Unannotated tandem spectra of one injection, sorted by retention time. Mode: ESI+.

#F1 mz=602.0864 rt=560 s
{"mz": [81.031, 99.079, 101.096, 115.077, 117.090, 157.103, 175.135, 186.125, 215.142, 233.179, 244.166, 247.831, 248.168, 267.178, 273.189, 286.854, 302.707, 381.253, 409.267, 438.290, 447.288, 467.319],
 "abundance": [73, 65, 33, 43, 71, 32, 51, 43, 37, 31, 51, 100, 39, 50, 33, 49, 31, 33, 39, 40, 53, 34]}

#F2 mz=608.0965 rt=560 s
{"mz": [81.031, 117.089, 175.132, 186.123, 215.146, 233.172, 244.166, 247.831, 264.191, 267.181, 286.857, 306.207, 313.199, 322.200, 389.257, 409.258, 447.292, 505.340, 563.377, 564.389, 604.404, 605.407],
 "abundance": [88, 84, 37, 100, 52, 52, 47, 40, 59, 39, 46, 52, 55, 34, 37, 59, 100, 81, 87, 53, 47, 69]}

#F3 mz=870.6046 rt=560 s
{"mz": [87.042, 117.090, 175.133, 203.128, 280.264, 298.275, 365.138, 371.245, 460.219, 533.256, 534.259, 592.274, 593.278, 594.287, 692.656, 693.660, 710.663, 711.662, 849.578, 850.080, 868.127, 870.597],
 "abundance": [37, 15, 14, 12, 15, 12, 12, 10, 17, 48, 19, 22, 80, 27, 19, 18, 58, 19, 13, 22, 21, 100]}

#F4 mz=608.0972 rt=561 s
{"mz": [99.080, 117.090, 158.120, 175.133, 215.148, 244.162, 247.831, 267.178, 286.856, 313.206, 331.207, 344.905, 380.749, 389.249, 409.271, 429.291, 447.300, 496.331, 496.833, 553.365, 564.378, 604.398],
 "abundance": [64, 100, 26, 30, 37, 28, 33, 40, 28, 30, 41, 31, 33, 44, 38, 45, 52, 29, 29, 25, 27, 36]}

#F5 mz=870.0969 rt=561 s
{"mz": [87.045, 115.073, 117.089, 203.128, 262.252, 365.134, 459.222, 533.252, 534.257, 592.276, 593.281, 594.282, 692.657, 693.656, 710.667, 711.671, 849.578, 850.081, 850.581, 867.631, 868.119, 870.093],
 "abundance": [84, 27, 24, 27, 22, 18, 22, 69, 43, 54, 75, 41, 24, 18, 76, 23, 45, 57, 20, 25, 22, 100]}

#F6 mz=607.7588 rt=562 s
{"mz": [81.030, 117.090, 175.132, 186.122, 247.828, 248.165, 267.179, 273.186, 302.209, 305.866, 313.197, 331.214, 371.250, 380.243, 416.265, 438.280, 467.312, 487.334, 496.822, 525.352, 563.367, 604.397],
 "abundance": [46, 54, 43, 39, 100, 32, 54, 35, 45, 44, 36, 32, 31, 28, 24, 39, 30, 41, 35, 38, 25, 38]}

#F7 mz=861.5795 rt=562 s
{"mz": [81.030, 87.044, 88.048, 99.080, 117.090, 145.086, 159.140, 175.130, 200.121, 203.129, 204.157, 215.145, 229.146, 233.171, 258.163, 261.174, 287.190, 316.200, 349.264, 358.822, 365.139, 857.575],
 "abundance": [9, 100, 14, 10, 18, 10, 10, 14, 9, 16, 10, 11, 19, 27, 13, 14, 9, 9, 9, 9, 11, 10]}

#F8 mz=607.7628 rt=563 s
{"mz": [99.078, 117.089, 157.101, 175.134, 233.174, 248.168, 267.175, 273.186, 302.207, 305.872, 351.249, 380.249, 389.250, 438.289, 447.294, 467.317, 496.330, 505.336, 563.379, 604.508, 605.426, 605.447],
 "abundance": [54, 74, 35, 73, 50, 37, 100, 39, 39, 83, 33, 36, 46, 73, 66, 47, 32, 39, 42, 39, 40, 46]}

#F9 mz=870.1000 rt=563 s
{"mz": [87.042, 117.089, 137.104, 207.124, 235.162, 255.164, 280.257, 287.185, 459.218, 460.227, 533.252, 534.254, 592.223, 592.266, 593.271, 594.279, 710.673, 849.574, 850.081, 850.579, 867.624, 870.095],
 "abundance": [34, 48, 21, 20, 20, 22, 39, 20, 23, 28, 71, 53, 22, 37, 100, 86, 59, 44, 56, 19, 21, 100]}

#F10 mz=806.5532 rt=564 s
{"mz": [87.044, 91.074, 101.098, 117.088, 157.116, 166.131, 175.135, 200.112, 203.126, 233.179, 235.167, 302.214, 329.193, 467.319, 493.390, 802.541, 802.578, 802.618, 803.585, 803.630, 804.590, 806.557],
 "abundance": [9, 8, 11, 16, 8, 9, 14, 10, 9, 10, 14, 12, 13, 10, 14, 14, 14, 14, 10, 12, 15, 100]}

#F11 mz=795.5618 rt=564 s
{"mz": [99.080, 101.096, 115.072, 157.120, 190.902, 197.117, 206.134, 227.206, 235.161, 365.147, 383.268, 438.798, 747.481, 768.532, 791.478, 791.528, 792.035, 792.542, 793.039, 793.494, 793.674, 794.048],
 "abundance": [13, 11, 11, 27, 28, 13, 14, 13, 12, 12, 14, 12, 12, 12, 18, 53, 100, 73, 19, 98, 17, 15]}

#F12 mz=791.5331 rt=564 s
{"mz": [81.029, 101.100, 118.100, 157.124, 175.131, 191.900, 206.141, 215.165, 233.178, 235.158, 259.852, 322.222, 579.324, 747.490, 769.040, 788.535, 788.589, 788.777, 789.060, 789.442, 789.558, 791.537],
 "abundance": [10, 6, 9, 11, 12, 6, 14, 14, 8, 14, 6, 13, 7, 11, 6, 16, 10, 6, 47, 11, 35, 100]}

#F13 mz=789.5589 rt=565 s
{"mz": [101.099, 115.078, 157.121, 188.856, 190.899, 247.155, 293.964, 327.211, 445.239, 480.970, 603.399, 768.540, 769.035, 785.526, 785.902, 786.011, 786.544, 787.047, 787.532, 787.570, 787.613, 789.565],
 "abundance": [22, 26, 31, 23, 24, 26, 30, 24, 43, 28, 30, 44, 33, 69, 23, 70, 97, 93, 24, 46, 39, 100]}

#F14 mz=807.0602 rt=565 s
{"mz": [87.045, 115.073, 215.173, 229.140, 229.206, 271.039, 316.724, 337.105, 409.272, 466.298, 467.318, 469.506, 533.842, 715.352, 727.504, 803.217, 804.072, 804.574, 804.681, 805.459, 805.532, 807.064],
 "abundance": [26, 6, 7, 7, 7, 6, 7, 13, 10, 10, 8, 6, 8, 7, 13, 7, 21, 19, 11, 7, 16, 100]}

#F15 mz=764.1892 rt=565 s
{"mz": [87.043, 101.071, 117.091, 175.133, 186.123, 233.180, 305.874, 325.217, 389.253, 409.772, 438.293, 445.283, 467.307, 496.332, 505.332, 525.854, 554.873, 679.463, 737.501, 761.549, 762.535, 764.194],
 "abundance": [6, 9, 13, 9, 5, 6, 6, 5, 6, 5, 6, 5, 6, 9, 6, 7, 6, 8, 5, 6, 25, 100]}

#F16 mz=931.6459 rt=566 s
{"mz": [115.074, 157.127, 175.131, 331.206, 337.102, 620.404, 679.456, 737.491, 745.996, 763.574, 795.550, 844.070, 845.083, 880.619, 881.297, 909.612, 924.076, 928.146, 928.652, 929.172, 929.676, 931.642],
 "abundance": [5, 3, 5, 3, 3, 3, 5, 3, 3, 3, 3, 4, 3, 4, 5, 3, 3, 7, 7, 10, 13, 100]}

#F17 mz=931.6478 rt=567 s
{"mz": [101.072, 115.079, 117.091, 173.070, 175.133, 206.142, 215.167, 233.174, 244.167, 273.190, 344.901, 561.374, 563.379, 854.583, 880.616, 880.954, 927.750, 928.166, 928.652, 929.167, 929.656, 931.645],
 "abundance": [3, 3, 4, 3, 3, 3, 3, 3, 4, 3, 4, 3, 5, 3, 4, 6, 4, 4, 9, 18, 11, 100]}

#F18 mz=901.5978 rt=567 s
{"mz": [87.042, 117.087, 175.134, 233.175, 258.168, 302.208, 337.104, 679.463, 735.452, 841.584, 841.921, 842.272, 842.925, 878.606, 879.093, 897.600, 897.653, 898.694, 899.117, 899.624, 900.047, 901.603],
 "abundance": [12, 5, 7, 4, 5, 5, 5, 5, 4, 3, 5, 4, 4, 5, 8, 5, 4, 7, 23, 27, 4, 100]}

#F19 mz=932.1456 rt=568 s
{"mz": [87.043, 99.081, 117.087, 175.133, 215.158, 228.823, 313.201, 337.108, 407.232, 505.368, 517.045, 679.463, 680.462, 737.502, 928.162, 928.706, 929.162, 929.676, 930.170, 930.569, 930.632, 932.145],
 "abundance": [2, 3, 3, 2, 2, 2, 2, 2, 2, 2, 2, 3, 4, 2, 2, 2, 16, 16, 10, 3, 16, 100]}

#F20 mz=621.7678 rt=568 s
{"mz": [81.030, 117.090, 157.106, 175.134, 176.137, 186.126, 190.895, 215.145, 233.174, 244.164, 247.835, 272.176, 302.209, 313.195, 380.244, 438.289, 447.287, 525.353, 618.746, 619.371, 619.436, 619.525],
 "abundance": [23, 38, 13, 37, 15, 15, 12, 12, 19, 19, 13, 14, 12, 14, 16, 15, 11, 12, 18, 100, 29, 18]}

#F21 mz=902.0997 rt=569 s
{"mz": [81.030, 87.044, 233.179, 313.200, 515.317, 707.449, 814.543, 841.913, 842.898, 850.559, 878.600, 879.114, 879.586, 879.623, 880.108, 898.922, 899.120, 899.293, 899.539, 899.624, 900.134, 902.100],
 "abundance": [2, 12, 2, 2, 2, 2, 2, 3, 2, 2, 7, 4, 2, 2, 3, 2, 22, 2, 2, 27, 17, 100]}

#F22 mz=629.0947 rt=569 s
{"mz": [81.069, 101.098, 115.077, 117.091, 157.108, 186.125, 215.140, 228.815, 248.163, 267.178, 313.200, 409.264, 438.296, 447.291, 496.810, 554.405, 621.422, 622.429, 625.903, 627.437, 627.532, 629.095],
 "abundance": [3, 3, 4, 5, 3, 5, 5, 3, 3, 4, 3, 3, 5, 3, 3, 2, 3, 3, 3, 6, 2, 100]}

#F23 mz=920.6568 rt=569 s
{"mz": [87.046, 99.079, 101.098, 117.090, 157.124, 175.133, 186.127, 215.148, 233.175, 234.184, 273.184, 302.206, 331.226, 563.385, 621.426, 677.977, 679.461, 789.989, 795.540, 916.622, 917.124, 917.624],
 "abundance": [26, 46, 19, 100, 25, 64, 18, 23, 54, 22, 27, 23, 44, 19, 22, 26, 31, 20, 21, 42, 71, 52]}

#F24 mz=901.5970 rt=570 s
{"mz": [87.043, 101.096, 117.090, 316.205, 601.409, 707.454, 842.238, 842.600, 850.601, 856.084, 878.602, 879.090, 879.596, 880.107, 897.648, 897.956, 898.622, 899.123, 899.286, 899.622, 900.046, 901.600],
 "abundance": [10, 3, 3, 2, 2, 2, 3, 3, 2, 2, 6, 11, 3, 2, 3, 2, 2, 22, 2, 26, 2, 100]}

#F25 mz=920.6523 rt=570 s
{"mz": [99.079, 115.076, 117.091, 175.132, 186.124, 215.145, 233.173, 244.166, 273.191, 302.205, 302.713, 321.923, 447.289, 505.338, 563.380, 679.454, 737.505, 795.544, 916.123, 916.622, 917.126, 917.635],
 "abundance": [59, 39, 74, 52, 34, 48, 34, 54, 27, 40, 24, 24, 42, 30, 57, 29, 52, 31, 28, 93, 100, 58]}

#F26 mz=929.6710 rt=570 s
{"mz": [81.030, 99.079, 117.091, 175.130, 233.173, 291.218, 313.201, 389.264, 447.286, 505.336, 563.376, 621.421, 679.457, 720.518, 737.502, 795.548, 796.539, 853.583, 854.624, 912.639, 928.164, 929.671],
 "abundance": [11, 16, 9, 13, 12, 12, 9, 9, 24, 22, 9, 18, 26, 8, 16, 9, 9, 11, 9, 14, 17, 100]}

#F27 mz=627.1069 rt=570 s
{"mz": [81.030, 87.043, 115.072, 117.090, 175.132, 186.124, 215.140, 233.176, 235.167, 247.833, 267.177, 273.187, 305.871, 313.198, 325.220, 389.256, 447.297, 505.334, 563.373, 621.766],
 "abundance": [39, 40, 48, 44, 67, 42, 38, 32, 31, 66, 84, 55, 32, 39, 39, 51, 35, 53, 100, 31]}

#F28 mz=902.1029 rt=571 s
{"mz": [87.044, 117.089, 203.129, 258.163, 316.210, 475.284, 737.510, 841.917, 842.238, 842.596, 850.082, 878.602, 879.104, 879.593, 880.098, 898.954, 899.119, 899.259, 899.621, 899.742, 900.128, 902.103],
 "abundance": [14, 2, 3, 2, 2, 2, 2, 2, 2, 2, 3, 6, 6, 4, 3, 2, 21, 3, 27, 2, 11, 100]}

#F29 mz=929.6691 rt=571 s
{"mz": [81.031, 117.091, 175.133, 302.213, 389.244, 445.272, 447.296, 505.341, 563.374, 621.421, 622.435, 679.462, 680.463, 737.507, 795.547, 853.585, 854.584, 911.628, 920.649, 927.190, 928.155, 929.674],
 "abundance": [12, 23, 17, 10, 14, 13, 12, 25, 10, 21, 11, 26, 10, 26, 17, 14, 10, 9, 15, 9, 13, 100]}

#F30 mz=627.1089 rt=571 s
{"mz": [81.031, 117.093, 157.122, 175.135, 186.121, 215.142, 233.175, 244.164, 247.829, 267.178, 286.856, 287.203, 305.872, 306.205, 313.197, 380.249, 389.254, 438.287, 447.296, 505.321, 563.365, 621.415],
 "abundance": [46, 54, 43, 47, 42, 56, 43, 100, 86, 73, 57, 32, 71, 33, 31, 50, 40, 40, 36, 40, 52, 56]}

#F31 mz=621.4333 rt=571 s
{"mz": [81.029, 115.075, 117.091, 175.134, 186.126, 215.145, 233.179, 247.834, 267.178, 331.213, 389.257, 409.767, 447.296, 467.310, 496.837, 505.335, 506.338, 563.382, 618.743, 619.079, 619.369, 619.425],
 "abundance": [38, 45, 100, 37, 66, 33, 37, 45, 29, 44, 25, 23, 62, 27, 33, 34, 29, 29, 66, 53, 98, 42]}

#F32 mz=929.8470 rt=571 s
{"mz": [87.061, 99.097, 115.098, 117.114, 175.166, 313.262, 447.374, 505.445, 563.489, 621.531, 679.598, 737.637, 738.650, 795.695, 796.716, 843.726, 853.760, 921.335, 926.845, 927.380, 928.342, 929.848],
 "abundance": [6, 5, 6, 11, 7, 5, 7, 10, 10, 11, 13, 11, 8, 6, 5, 5, 7, 5, 7, 9, 8, 100]}

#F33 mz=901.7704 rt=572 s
{"mz": [87.060, 88.066, 117.113, 203.169, 647.519, 707.604, 842.410, 849.731, 850.248, 850.730, 856.237, 878.762, 879.258, 879.729, 880.266, 898.819, 899.130, 899.165, 899.292, 899.796, 900.119, 901.771],
 "abundance": [16, 2, 5, 4, 2, 3, 2, 3, 3, 2, 2, 8, 13, 2, 3, 2, 2, 2, 34, 25, 4, 100]}

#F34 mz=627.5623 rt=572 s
{"mz": [99.098, 117.113, 175.165, 215.186, 228.859, 233.218, 244.213, 247.881, 267.230, 267.895, 302.271, 305.927, 331.271, 380.320, 389.325, 505.430, 563.488, 583.512, 619.526, 621.549, 621.894, 627.558],
 "abundance": [48, 78, 64, 43, 35, 100, 48, 55, 78, 38, 32, 51, 34, 58, 67, 52, 45, 30, 34, 62, 31, 66]}

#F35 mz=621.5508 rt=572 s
{"mz": [81.047, 99.100, 117.113, 175.167, 186.159, 233.220, 244.216, 247.874, 267.229, 273.240, 302.267, 351.295, 380.322, 389.334, 409.341, 447.381, 505.436, 603.528, 618.864, 619.193, 619.485, 619.642],
 "abundance": [45, 36, 72, 36, 45, 48, 56, 56, 45, 44, 45, 32, 45, 39, 45, 53, 38, 38, 60, 45, 100, 41]}

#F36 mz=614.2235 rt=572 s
{"mz": [81.047, 87.059, 101.114, 108.105, 115.095, 117.114, 137.131, 157.131, 166.166, 175.166, 186.161, 215.191, 233.220, 244.213, 291.272, 337.176, 360.318, 389.322, 505.430, 611.504, 611.997, 612.515],
 "abundance": [29, 28, 23, 84, 30, 100, 35, 32, 32, 91, 29, 45, 45, 22, 29, 24, 28, 21, 22, 41, 35, 46]}

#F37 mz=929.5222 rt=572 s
{"mz": [87.078, 117.135, 175.200, 389.415, 447.469, 505.535, 563.593, 621.653, 622.658, 679.721, 737.776, 738.782, 795.850, 796.845, 853.906, 854.908, 912.973, 921.011, 921.508, 927.048, 927.535, 929.526],
 "abundance": [7, 16, 16, 8, 8, 16, 11, 10, 6, 17, 14, 8, 11, 7, 7, 5, 6, 5, 7, 11, 7, 100]}

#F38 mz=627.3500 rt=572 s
{"mz": [81.060, 99.117, 117.134, 157.181, 175.200, 186.196, 215.226, 247.923, 267.279, 273.292, 293.321, 305.987, 306.317, 325.343, 344.702, 389.402, 409.428, 447.456, 467.482, 505.526, 563.592, 621.666],
 "abundance": [68, 44, 93, 60, 54, 93, 49, 90, 89, 61, 43, 100, 64, 65, 41, 48, 50, 56, 53, 85, 68, 69]}

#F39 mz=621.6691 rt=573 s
{"mz": [81.061, 99.117, 117.136, 175.196, 186.196, 215.231, 244.261, 247.925, 267.279, 273.294, 380.390, 389.403, 409.426, 438.452, 438.953, 447.459, 467.483, 618.976, 619.318, 619.602, 619.666, 621.662],
 "abundance": [59, 27, 55, 54, 39, 28, 53, 60, 56, 44, 42, 36, 36, 40, 28, 29, 47, 23, 42, 100, 27, 33]}

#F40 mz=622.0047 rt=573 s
{"mz": [81.062, 99.117, 117.135, 157.162, 175.201, 186.192, 215.226, 228.907, 233.265, 244.255, 247.925, 248.258, 267.280, 273.293, 305.991, 380.398, 380.894, 389.401, 447.462, 618.988, 619.602, 619.653],
 "abundance": [58, 45, 84, 34, 91, 61, 49, 30, 34, 30, 85, 37, 42, 58, 36, 40, 46, 42, 37, 51, 100, 63]}

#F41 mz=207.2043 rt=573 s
{"mz": [83.089, 84.079, 124.134, 125.117, 125.136, 148.145, 149.148, 165.140, 165.176, 166.161, 190.167, 207.204],
 "abundance": [2, 5, 25, 2, 5, 30, 7, 3, 60, 19, 2, 100]}

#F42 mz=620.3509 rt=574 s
{"mz": [81.060, 117.135, 175.202, 186.196, 233.261, 247.928, 267.278, 273.291, 302.324, 313.317, 380.386, 389.396, 408.413, 409.422, 438.453, 447.468, 467.487, 496.523, 505.529, 525.550, 563.586, 603.637],
 "abundance": [61, 82, 55, 58, 35, 100, 58, 68, 31, 34, 62, 51, 37, 68, 58, 93, 39, 46, 47, 36, 33, 30]}

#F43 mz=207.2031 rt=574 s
{"mz": [83.097, 84.071, 84.097, 124.135, 125.117, 148.143, 149.147, 165.176, 166.165, 168.211, 182.050, 184.044, 207.203],
 "abundance": [2, 2, 1, 5, 2, 13, 1, 53, 9, 1, 1, 1, 100]}

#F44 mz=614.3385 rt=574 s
{"mz": [81.062, 87.078, 99.118, 108.126, 115.118, 117.135, 137.157, 157.183, 175.201, 186.194, 195.221, 196.223, 215.232, 234.923, 240.779, 318.021, 371.386, 447.460, 505.525, 611.616, 612.120, 612.649],
 "abundance": [50, 35, 18, 100, 46, 57, 33, 24, 58, 34, 27, 22, 43, 22, 19, 19, 20, 21, 36, 47, 46, 37]}

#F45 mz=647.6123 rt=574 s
{"mz": [117.139, 204.237, 211.168, 214.219, 219.251, 254.313, 257.921, 261.202, 311.826, 337.232, 338.236, 344.026, 345.359, 377.268, 534.018, 598.679, 644.358, 644.727, 644.772, 645.642, 646.030, 647.612],
 "abundance": [4, 3, 3, 4, 3, 4, 4, 3, 4, 100, 18, 3, 3, 3, 3, 3, 3, 3, 4, 4, 5, 55]}

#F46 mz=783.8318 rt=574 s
{"mz": [87.077, 101.135, 117.134, 203.200, 234.257, 261.234, 291.318, 305.992, 447.456, 453.476, 469.484, 615.775, 686.482, 765.782, 776.876, 779.801, 780.821, 780.914, 781.491, 781.833, 782.177, 783.834],
 "abundance": [28, 6, 6, 7, 6, 7, 7, 7, 11, 6, 6, 7, 7, 10, 6, 8, 7, 9, 19, 69, 40, 100]}

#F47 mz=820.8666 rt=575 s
{"mz": [87.078, 99.117, 115.119, 117.136, 157.182, 171.134, 175.198, 203.207, 233.263, 251.264, 337.227, 407.461, 764.485, 764.844, 765.135, 765.828, 797.846, 798.360, 816.869, 818.390, 818.887, 820.866],
 "abundance": [13, 9, 10, 14, 19, 8, 13, 7, 11, 7, 10, 7, 24, 7, 13, 11, 12, 16, 8, 21, 15, 100]}

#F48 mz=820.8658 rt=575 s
{"mz": [81.062, 99.116, 117.135, 157.180, 175.201, 177.186, 206.219, 233.260, 235.251, 264.281, 293.314, 764.488, 764.826, 765.477, 797.852, 798.343, 816.897, 817.974, 818.387, 818.884, 818.986, 820.866],
 "abundance": [8, 4, 12, 6, 13, 6, 4, 7, 4, 5, 6, 6, 8, 6, 14, 5, 5, 5, 23, 25, 4, 100]}

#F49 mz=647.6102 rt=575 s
{"mz": [117.135, 143.162, 216.226, 220.803, 246.203, 267.948, 313.848, 318.338, 335.067, 337.232, 338.232, 344.031, 359.444, 429.477, 479.442, 534.426, 591.586, 641.013, 644.186, 644.388, 644.732, 647.614],
 "abundance": [5, 2, 2, 2, 2, 2, 2, 3, 2, 100, 10, 3, 2, 3, 2, 2, 2, 2, 3, 3, 2, 27]}

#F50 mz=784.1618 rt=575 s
{"mz": [87.076, 117.135, 118.138, 200.199, 229.228, 272.781, 306.321, 365.259, 382.749, 400.411, 603.623, 699.225, 737.791, 776.493, 780.179, 780.582, 781.497, 781.831, 782.064, 782.174, 782.483, 784.169],
 "abundance": [14, 23, 9, 8, 7, 7, 7, 8, 7, 7, 7, 13, 10, 12, 8, 7, 9, 30, 9, 37, 22, 100]}

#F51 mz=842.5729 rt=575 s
{"mz": [99.120, 233.265, 337.237, 338.235, 438.460, 525.544, 526.049, 554.587, 583.611, 737.771, 783.153, 783.481, 783.823, 784.176, 784.524, 784.850, 795.844, 838.876, 840.250, 840.587, 840.920, 842.573],
 "abundance": [7, 11, 14, 7, 11, 9, 10, 9, 6, 10, 10, 9, 17, 9, 14, 11, 11, 7, 29, 31, 34, 100]}

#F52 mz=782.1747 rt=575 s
{"mz": [81.061, 87.077, 117.134, 203.205, 215.228, 233.265, 293.307, 315.662, 331.354, 370.008, 445.421, 561.590, 562.575, 698.727, 699.805, 705.764, 778.839, 779.833, 779.928, 780.150, 780.518, 782.176],
 "abundance": [38, 93, 37, 21, 27, 49, 32, 22, 22, 21, 22, 24, 29, 22, 22, 22, 25, 100, 23, 33, 31, 75]}

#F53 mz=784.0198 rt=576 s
{"mz": [87.059, 117.112, 273.241, 305.935, 343.709, 351.290, 435.896, 496.932, 505.426, 539.441, 583.508, 700.120, 763.146, 767.670, 768.343, 780.655, 781.375, 781.692, 782.026, 782.365, 782.437, 784.025],
 "abundance": [23, 13, 8, 11, 7, 7, 7, 7, 7, 10, 8, 7, 7, 8, 7, 12, 18, 43, 33, 31, 8, 100]}

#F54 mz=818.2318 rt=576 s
{"mz": [87.062, 99.097, 117.111, 139.105, 157.152, 175.164, 264.741, 337.166, 448.314, 536.375, 764.670, 797.688, 798.196, 798.700, 814.605, 814.694, 815.194, 815.710, 816.210, 816.396, 816.718, 818.235],
 "abundance": [16, 18, 13, 12, 25, 20, 13, 32, 13, 19, 38, 16, 21, 16, 16, 54, 89, 100, 41, 12, 58, 40]}

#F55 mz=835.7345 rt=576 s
{"mz": [81.047, 87.059, 99.098, 101.115, 117.112, 157.149, 175.165, 186.158, 235.206, 325.281, 337.167, 438.374, 467.400, 505.431, 525.948, 621.536, 670.599, 757.661, 795.699, 833.257, 833.759, 835.738],
 "abundance": [14, 18, 26, 30, 26, 21, 21, 19, 14, 23, 24, 18, 15, 23, 19, 13, 17, 17, 16, 29, 18, 100]}

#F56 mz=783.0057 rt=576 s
{"mz": [81.046, 87.059, 99.100, 117.116, 124.110, 157.154, 186.156, 248.206, 295.907, 322.295, 336.791, 337.166, 380.313, 383.665, 505.451, 737.653, 768.917, 776.700, 779.662, 780.782, 781.361, 783.011],
 "abundance": [21, 25, 12, 24, 12, 16, 26, 12, 16, 11, 12, 15, 17, 17, 14, 11, 11, 12, 24, 11, 38, 100]}

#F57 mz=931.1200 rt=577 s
{"mz": [87.043, 99.079, 117.088, 302.204, 389.254, 447.293, 505.329, 506.336, 563.386, 621.413, 679.465, 737.500, 795.543, 853.578, 907.626, 908.115, 911.634, 927.193, 928.144, 928.643, 929.168, 931.122],
 "abundance": [10, 9, 7, 5, 6, 7, 5, 6, 7, 9, 14, 10, 8, 9, 6, 7, 9, 10, 24, 24, 88, 100]}

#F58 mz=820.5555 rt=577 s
{"mz": [115.073, 157.122, 195.006, 206.144, 215.165, 233.174, 341.198, 385.237, 431.801, 764.214, 764.529, 764.862, 777.530, 783.890, 798.045, 816.057, 816.579, 817.647, 818.074, 818.581, 818.655, 820.551],
 "abundance": [6, 14, 6, 6, 8, 5, 5, 5, 5, 11, 8, 4, 7, 5, 9, 8, 10, 5, 35, 35, 6, 100]}

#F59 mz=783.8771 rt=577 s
{"mz": [81.032, 87.042, 117.090, 200.121, 233.175, 325.223, 363.913, 409.267, 409.766, 473.297, 505.327, 554.884, 583.393, 633.616, 641.477, 763.021, 781.214, 781.529, 781.876, 782.233, 783.877],
 "abundance": [6, 14, 11, 5, 6, 9, 6, 6, 7, 5, 7, 6, 6, 5, 6, 6, 24, 20, 38, 32, 100]}

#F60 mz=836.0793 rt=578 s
{"mz": [87.044, 117.091, 157.103, 157.120, 175.134, 273.189, 337.106, 467.304, 525.355, 554.371, 612.421, 621.429, 737.514, 783.535, 783.883, 795.544, 796.548, 833.095, 833.593, 833.654, 834.110, 836.079],
 "abundance": [15, 11, 10, 18, 16, 16, 14, 14, 11, 10, 10, 13, 13, 10, 16, 10, 12, 21, 18, 14, 13, 100]}

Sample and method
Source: Homo sapiens
Acquired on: maXis
Study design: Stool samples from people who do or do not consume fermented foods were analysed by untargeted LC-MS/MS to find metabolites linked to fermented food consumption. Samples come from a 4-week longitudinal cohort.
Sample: material: feces
Dataset: Danone fermentation study
Tags: fecal, fermentation, fermented foods
